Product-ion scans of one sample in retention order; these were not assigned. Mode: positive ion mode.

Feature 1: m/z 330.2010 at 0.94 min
105.0332 23
110.0692 5
149.0588 100
187.1079 7
217.1180 36

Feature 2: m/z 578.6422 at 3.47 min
70.0680 26
98.0631 19
110.0745 47
126.0591 30
141.1069 100
156.0819 77
167.1235 13
169.1029 85
195.1197 21
227.1100 18
255.1539 16
266.1585 17
267.1187 15
298.1504 57
325.6614 13
366.1905 14
395.2064 31
396.1664 16
397.2217 16
466.2827 13
488.2480 13
490.2589 14
494.2791 19
495.2389 22
513.2497 12
522.6099 14
522.9448 12
554.9628 13

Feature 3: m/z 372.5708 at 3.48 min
70.0685 44
86.0995 28
110.0747 78
129.1069 23
147.1176 8
155.0981 28
157.1025 66
162.1079 16
166.0660 30
169.1393 80
183.1553 41
185.0985 34
197.1349 34
207.1312 34
211.1513 26
235.1273 100
236.1298 15
239.1553 12
240.1416 11
249.1070 14
252.1786 9
257.1695 29
258.1549 37
266.1335 25
275.1811 20
280.1763 34
298.1876 13
363.1902 18

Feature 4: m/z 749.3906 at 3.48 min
98.0630 10
110.0750 21
126.0590 19
141.1064 86
169.1025 100
170.1063 12
195.1205 14
266.1591 32
298.1507 11
363.2144 14
395.2065 12
414.1770 35
494.2794 16
513.2499 11
568.2880 12
591.3328 13
616.8166 42
617.3154 30
617.8138 11
665.3432 97
665.8448 54
666.3453 25
713.8713 38
714.3759 36
714.8708 13
739.3522 29
740.3491 10
749.3898 66

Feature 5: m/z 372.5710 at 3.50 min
70.0677 48
86.0995 47
110.0750 100
129.1053 22
130.0899 10
138.0716 11
155.0964 27
157.1022 79
162.1084 18
166.0669 43
169.1399 69
183.1544 38
185.0983 31
197.1362 29
207.1303 42
211.1504 26
235.1267 89
236.1286 14
239.1596 9
249.1063 19
252.1795 9
257.1697 29
258.1555 26
266.1341 24
275.1780 14
280.1755 23
284.1444 10
363.1921 11

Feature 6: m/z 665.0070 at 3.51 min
110.0748 39
126.0589 47
141.1060 26
156.0816 87
167.1223 22
169.1029 42
195.1196 32
231.1054 73
241.0888 27
255.1537 29
259.1014 83
298.1515 52
325.6595 21
326.1505 20
330.1408 29
395.2060 34
488.2458 30
488.7485 22
490.2579 26
490.5935 24
494.2783 21
495.2415 24
522.6116 23
554.9628 99
555.2972 100
555.6313 47
589.3200 21
622.0505 26

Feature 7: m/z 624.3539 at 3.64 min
70.0657 2
86.0964 2
129.1017 3
133.0605 5
141.1013 4
157.0966 13
169.0971 5
169.1334 6
183.1485 3
185.0915 15
197.1281 8
204.0970 2
211.1438 3
235.1190 4
280.1656 2
298.1764 5
301.1503 8
310.2122 4
363.1782 2
477.9898 4
540.0058 10
558.0173 3
622.0288 100

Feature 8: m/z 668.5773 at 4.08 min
84.0778 11
86.0975 19
120.0815 36
129.1021 70
136.0734 13
169.1317 17
175.1179 12
177.0999 11
183.1475 14
185.0926 11
187.0710 12
199.0743 17
199.1097 11
199.1819 21
203.0665 14
203.0871 13
213.0889 15
227.1034 14
240.0943 10
244.0942 16
258.1082 24
331.1236 12
373.1333 11
460.1686 12
589.2173 10
622.0297 100
653.3648 16
653.8695 14

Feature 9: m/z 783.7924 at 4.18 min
86.0967 23
120.0778 18
129.0980 32
141.1017 17
169.0947 19
185.0877 10
186.1191 9
199.1802 62
200.1812 17
227.1000 12
227.1722 26
244.0938 12
256.1233 14
340.1834 12
373.1331 10
455.2074 11
520.2938 12
569.8318 16
570.3293 14
626.3700 21
626.8751 11
669.0402 10
708.0707 14
708.4018 46
708.7331 100
709.0697 36
709.4016 13
783.7916 10

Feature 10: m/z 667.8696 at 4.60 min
70.0674 9
84.0833 5
86.0981 7
104.0525 5
110.0704 5
129.1009 26
136.0767 5
145.0609 7
169.0931 6
183.1455 5
197.1264 5
217.1339 5
230.1142 5
245.1235 5
426.2033 8
551.2917 5
622.0292 100
623.0301 20

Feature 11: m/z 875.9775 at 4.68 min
102.0556 4
120.0824 5
141.1021 5
169.1335 10
174.0580 5
175.1183 4
197.1276 5
303.1034 15
371.2272 4
388.1873 5
416.1863 9
454.2652 4
569.8294 15
622.0271 4
667.8976 7
668.3906 8
875.9802 100

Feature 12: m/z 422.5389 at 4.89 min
131.0031 100
149.0122 73
167.0238 51
415.9677 25

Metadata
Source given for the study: food metagenome
Acquired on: maXis
Method: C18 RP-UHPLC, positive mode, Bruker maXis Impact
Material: boneless chuck roast
Food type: Chuck_roast_raw
Setting: food
Extract: ethanol
Study: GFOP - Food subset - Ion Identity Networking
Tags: GFOP, Food, FoodOmics, untargeted metabolomics
Repository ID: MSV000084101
